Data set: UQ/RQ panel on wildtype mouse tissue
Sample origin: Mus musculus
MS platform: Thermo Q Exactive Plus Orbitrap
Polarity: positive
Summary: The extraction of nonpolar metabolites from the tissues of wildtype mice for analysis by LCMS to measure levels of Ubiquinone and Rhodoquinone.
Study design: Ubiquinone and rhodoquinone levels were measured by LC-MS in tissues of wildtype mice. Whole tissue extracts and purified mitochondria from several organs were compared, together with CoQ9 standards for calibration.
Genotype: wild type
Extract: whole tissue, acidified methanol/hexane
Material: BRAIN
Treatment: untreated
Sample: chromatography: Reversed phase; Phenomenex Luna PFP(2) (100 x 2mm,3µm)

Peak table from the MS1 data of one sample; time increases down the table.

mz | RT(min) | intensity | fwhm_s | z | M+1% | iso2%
923.487 | 9.79 | 3.3e4 | 2 | - | - | -
792.018 | 9.79 | 3.3e4 | 2 | - | - | -
801.025 | 9.79 | 2.4e4 | 1 | - | - | -
798.035 | 9.79 | 2.0e4 | 2 | - | - | -
931.462 | 9.79 | 6.3e4 | 4 | 1 | 62 | -
799.549 | 9.79 | 3.2e4 | 2 | - | - | -
843.470 | 9.79 | 2.9e4 | 2 | - | - | -
864.465 | 9.79 | 5.9e4 | 1 | - | - | -
827.490 | 9.79 | 5.4e4 | 2 | - | - | -
604.536 | 9.79 | 5.0e4 | 14 | - | - | -
946.556 | 9.79 | 3.6e4 | 1 | - | - | -
816.683 | 9.79 | 2.8e4 | 2 | - | - | -
844.006 | 9.79 | 2.4e4 | 1 | - | - | -
822.433 | 9.80 | 6.0e4 | 3 | - | - | -
761.877 | 9.80 | 2.8e4 | 3 | - | - | -
743.553 | 9.80 | 2.5e4 | 2 | - | - | -
897.483 | 9.80 | 5.6e4 | 3 | - | - | -
842.595 | 9.80 | 5.5e4 | 8 | - | - | -
820.584 | 9.80 | 3.9e4 | 3 | - | - | -
761.361 | 9.80 | 2.4e4 | 6 | - | - | -
625.403 | 9.80 | 2.1e4 | 2 | - | - | -
899.474 | 9.80 | 4.0e4 | 1 | - | - | -
906.478 | 9.80 | 3.1e4 | 2 | - | - | -
826.019 | 9.80 | 2.5e4 | 1 | - | - | -
929.432 | 9.80 | 3.6e4 | 1 | - | - | -
903.493 | 9.80 | 3.1e4 | 1 | - | - | -
725.525 | 9.80 | 2.1e4 | 1 | - | - | -
882.526 | 9.81 | 7.9e4 | 3 | - | - | -
925.499 | 9.81 | 3.1e4 | 3 | - | - | -
933.463 | 9.81 | 2.8e4 | 2 | - | - | -
823.457 | 9.81 | 2.7e4 | 2 | - | - | -
871.480 | 9.81 | 3.4e4 | 3 | - | - | -
641.359 | 9.81 | 2.0e4 | 4 | - | - | -
822.608 | 9.81 | 4.3e4 | 2 | - | - | -
912.437 | 9.81 | 3.0e4 | 2 | - | - | -
967.491 | 9.81 | 4.1e4 | 1 | - | - | -
745.575 | 9.81 | 5.0e4 | 2 | - | - | -
909.546 | 9.81 | 4.4e4 | 2 | - | - | -
813.029 | 9.81 | 2.8e4 | 7 | - | - | -
825.482 | 9.82 | 3.7e4 | 1 | - | - | -
883.452 | 9.82 | 3.6e4 | 1 | - | - | -
946.570 | 9.82 | 2.0e4 | 1 | - | - | -
868.478 | 9.82 | 3.0e4 | 9 | - | - | -
869.462 | 9.82 | 2.8e4 | 1 | - | - | -
990.462 | 9.82 | 2.7e4 | 1 | - | - | -
946.558 | 9.82 | 2.4e4 | 1 | - | - | -
943.453 | 9.82 | 5.4e4 | 2 | - | - | -
886.469 | 9.82 | 4.1e4 | 1 | - | - | -
927.438 | 9.82 | 3.6e4 | 5 | - | - | -
906.629 | 9.82 | 2.9e4 | 4 | - | - | -
854.980 | 9.82 | 2.0e4 | 2 | - | - | -
970.480 | 9.83 | 4.0e4 | 2 | - | - | -
624.202 | 9.83 | 3.1e4 | 11 | - | - | -
849.491 | 9.83 | 2.9e4 | 1 | - | - | -
975.439 | 9.83 | 2.1e4 | 2 | - | - | -
867.475 | 9.83 | 3.0e4 | 1 | - | - | -
900.492 | 9.83 | 6.0e4 | 6 | - | - | -
790.024 | 9.83 | 3.9e4 | 7 | - | - | -
821.461 | 9.83 | 2.9e4 | 4 | - | - | -
936.468 | 9.83 | 2.9e4 | 6 | - | - | -
669.419 | 9.83 | 2.5e4 | 4 | - | - | -
803.031 | 9.83 | 2.4e4 | 3 | - | - | -
666.361 | 9.83 | 2.4e4 | 13 | - | - | -
630.622 | 9.83 | 2.4e4 | 5 | - | - | -
972.462 | 9.83 | 2.2e4 | 1 | - | - | -
815.694 | 9.83 | 7.4e4 | 1 | 1 | 31 | -
911.440 | 9.83 | 2.6e4 | 1 | - | - | -
993.410 | 9.83 | 2.0e4 | 2 | - | - | -
827.465 | 9.84 | 4.2e4 | 1 | - | - | -
883.555 | 9.84 | 5.0e4 | 2 | - | - | -
827.487 | 9.84 | 5.0e4 | 1 | - | - | -
944.556 | 9.84 | 4.8e4 | 6 | - | - | -
825.456 | 9.84 | 4.2e4 | 1 | - | - | -
992.470 | 9.84 | 2.6e4 | 2 | - | - | -
826.028 | 9.84 | 2.5e4 | 7 | - | - | -
601.515 | 9.84 | 6.1e4 | 15 | - | - | -
935.462 | 9.84 | 3.5e4 | 11 | - | - | -
832.453 | 9.84 | 2.0e4 | 3 | - | - | -
967.508 | 9.84 | 6.1e4 | 10 | - | - | -
892.646 | 9.84 | 4.5e4 | 12 | - | - | -
972.474 | 9.84 | 2.7e4 | 3 | - | - | -
822.600 | 9.84 | 2.6e4 | 1 | - | - | -
944.421 | 9.84 | 2.4e4 | 2 | - | - | -
826.682 | 9.84 | 2.2e4 | 12 | - | - | -
885.438 | 9.85 | 5.6e4 | 9 | - | - | -
996.516 | 9.85 | 4.3e4 | 2 | 1 | 64 | -
947.413 | 9.85 | 2.9e4 | 7 | - | - | -
924.492 | 9.85 | 2.8e4 | 2 | - | - | -
882.508 | 9.85 | 7.0e4 | 1 | - | - | -
971.454 | 9.85 | 5.2e4 | 6 | - | - | -
757.581 | 9.85 | 5.1e4 | 1 | - | - | -
897.481 | 9.85 | 4.6e4 | 9 | - | - | -
825.479 | 9.85 | 3.5e4 | 3 | - | - | -
928.444 | 9.85 | 3.1e4 | 7 | - | - | -
989.458 | 9.85 | 3.0e4 | 3 | - | - | -
917.410 | 9.85 | 2.9e4 | 2 | - | - | -
993.432 | 9.85 | 2.5e4 | 6 | - | - | -
824.451 | 9.85 | 7.6e4 | 10 | - | - | -
926.438 | 9.85 | 6.0e4 | 7 | - | - | -
873.471 | 9.85 | 5.6e4 | 6 | - | - | -
988.470 | 9.85 | 4.8e4 | 7 | - | - | -
889.458 | 9.85 | 3.7e4 | 4 | - | - | -
829.502 | 9.85 | 3.5e4 | 1 | - | - | -
910.428 | 9.85 | 2.5e4 | 2 | - | - | -
919.399 | 9.85 | 2.4e4 | 3 | - | - | -
939.466 | 9.85 | 7.4e4 | 11 | - | - | -
849.475 | 9.85 | 3.6e4 | 3 | - | - | -
862.546 | 9.85 | 3.3e4 | 2 | - | - | -
933.457 | 9.85 | 3.3e4 | 2 | - | - | -
713.442 | 9.85 | 2.0e4 | 5 | - | - | -
938.457 | 9.86 | 6.7e4 | 10 | - | - | -
886.465 | 9.86 | 5.0e4 | 3 | - | - | -
864.452 | 9.86 | 4.7e4 | 3 | - | - | -
996.528 | 9.86 | 4.4e4 | 3 | - | - | -
973.446 | 9.86 | 3.6e4 | 2 | - | - | -
771.597 | 9.86 | 3.4e4 | 2 | - | - | -
946.408 | 9.86 | 2.7e4 | 2 | - | - | -
937.462 | 9.86 | 3.7e4 | 7 | - | - | -
914.453 | 9.86 | 7.4e4 | 10 | 1 | 79 | -
970.490 | 9.86 | 5.9e4 | 10 | - | - | -
898.480 | 9.86 | 5.7e4 | 10 | - | - | -
969.498 | 9.86 | 5.6e4 | 10 | - | - | -
745.567 | 9.86 | 4.4e4 | 1 | - | - | -
990.474 | 9.86 | 4.3e4 | 7 | - | - | -
802.472 | 9.86 | 2.1e4 | 1 | - | - | -
800.633 | 9.86 | 2.1e4 | 1 | - | - | -
912.422 | 9.86 | 5.1e4 | 6 | - | - | -
883.536 | 9.86 | 4.2e4 | 1 | - | - | -
845.466 | 9.86 | 4.2e4 | 9 | - | - | -
830.405 | 9.86 | 3.7e4 | 2 | - | - | -
838.435 | 9.86 | 3.6e4 | 4 | - | - | -
925.505 | 9.86 | 3.0e4 | 11 | - | - | -
871.489 | 9.86 | 2.8e4 | 6 | - | - | -
992.482 | 9.86 | 2.6e4 | 1 | - | - | -
793.680 | 9.86 | 2.4e4 | 12 | - | - | -
945.578 | 9.86 | 2.3e4 | 4 | - | - | -
997.513 | 9.86 | 2.1e4 | 2 | - | - | -
792.662 | 9.87 | 4.3e4 | 7 | - | - | -
973.434 | 9.87 | 3.7e4 | 1 | - | - | -
841.002 | 9.87 | 2.3e4 | 2 | 1 | 72 | -
866.450 | 9.87 | 5.0e4 | 9 | - | - | -
994.523 | 9.87 | 4.5e4 | 9 | 1 | 54 | -
842.451 | 9.87 | 3.4e4 | 4 | 1 | 71 | -
820.587 | 9.87 | 2.9e4 | 1 | - | - | -
924.479 | 9.87 | 2.3e4 | 1 | - | - | -
853.988 | 9.87 | 2.3e4 | 2 | - | - | -
975.438 | 9.87 | 2.2e4 | 3 | - | - | -
815.698 | 9.87 | 6.6e4 | 2 | - | - | -
883.546 | 9.87 | 4.5e4 | 2 | - | - | -
830.561 | 9.88 | 2.5e4 | 3 | - | - | -
911.442 | 9.88 | 2.3e4 | 2 | - | - | -
849.474 | 9.88 | 4.0e4 | 1 | - | - | -
830.427 | 9.88 | 3.5e4 | 2 | - | - | -
906.488 | 9.88 | 2.3e4 | 1 | - | - | -
924.490 | 9.88 | 2.5e4 | 7 | - | - | -
848.479 | 9.89 | 4.6e4 | 1 | - | - | -
864.465 | 9.89 | 4.1e4 | 2 | - | - | -
862.523 | 9.89 | 3.7e4 | 3 | - | - | -
827.471 | 9.89 | 3.6e4 | 1 | - | - | -
972.462 | 9.89 | 2.6e4 | 3 | - | - | -
960.426 | 9.89 | 2.0e4 | 2 | - | - | -
889.581 | 9.89 | 3.3e4 | 7 | - | - | -
931.465 | 9.89 | 3.2e4 | 5 | 1 | 82 | -
844.457 | 9.89 | 6.1e4 | 9 | - | - | -
818.450 | 9.89 | 3.6e4 | 7 | - | - | -
906.651 | 9.89 | 3.1e4 | 2 | - | - | -
933.445 | 9.89 | 2.4e4 | 1 | - | - | -
919.395 | 9.89 | 2.0e4 | 1 | - | - | -
865.471 | 9.89 | 2.9e4 | 3 | - | - | -
841.438 | 9.89 | 2.3e4 | 4 | - | - | -
861.538 | 9.89 | 6.3e4 | 3 | - | - | -
822.606 | 9.89 | 3.1e4 | 1 | - | - | -
819.585 | 9.89 | 2.7e4 | 1 | - | - | -
630.626 | 9.89 | 2.1e4 | 4 | - | - | -
867.461 | 9.90 | 3.5e4 | 1 | - | - | -
889.448 | 9.90 | 2.5e4 | 2 | - | - | -
799.558 | 9.90 | 2.5e4 | 3 | - | - | -
863.513 | 9.90 | 3.6e4 | 2 | - | - | -
886.448 | 9.90 | 3.4e4 | 1 | - | - | -
973.440 | 9.90 | 3.8e4 | 6 | - | - | -
842.449 | 9.90 | 3.3e4 | 5 | - | - | -
944.431 | 9.90 | 3.2e4 | 1 | - | - | -
917.407 | 9.90 | 2.6e4 | 1 | - | - | -
992.468 | 9.90 | 2.4e4 | 3 | - | - | -
821.464 | 9.90 | 2.4e4 | 1 | - | - | -
842.573 | 9.90 | 3.8e4 | 2 | - | - | -
862.535 | 9.90 | 3.4e4 | 1 | - | - | -
877.555 | 9.90 | 3.1e4 | 3 | - | - | -
907.520 | 9.90 | 3.1e4 | 2 | - | - | -
927.452 | 9.90 | 2.9e4 | 3 | - | - | -
991.439 | 9.90 | 2.7e4 | 8 | - | - | -
803.451 | 9.90 | 2.3e4 | 1 | - | - | -
841.008 | 9.90 | 2.1e4 | 2 | - | - | -
996.524 | 9.91 | 3.5e4 | 3 | - | - | -
847.478 | 9.91 | 3.3e4 | 3 | - | - | -
827.486 | 9.91 | 3.3e4 | 2 | - | - | -
823.462 | 9.91 | 2.1e4 | 1 | - | - | -
814.531 | 9.91 | 3.9e4 | 1 | - | - | -
721.582 | 9.91 | 3.7e4 | 12 | - | - | -
831.554 | 9.91 | 2.2e4 | 2 | - | - | -
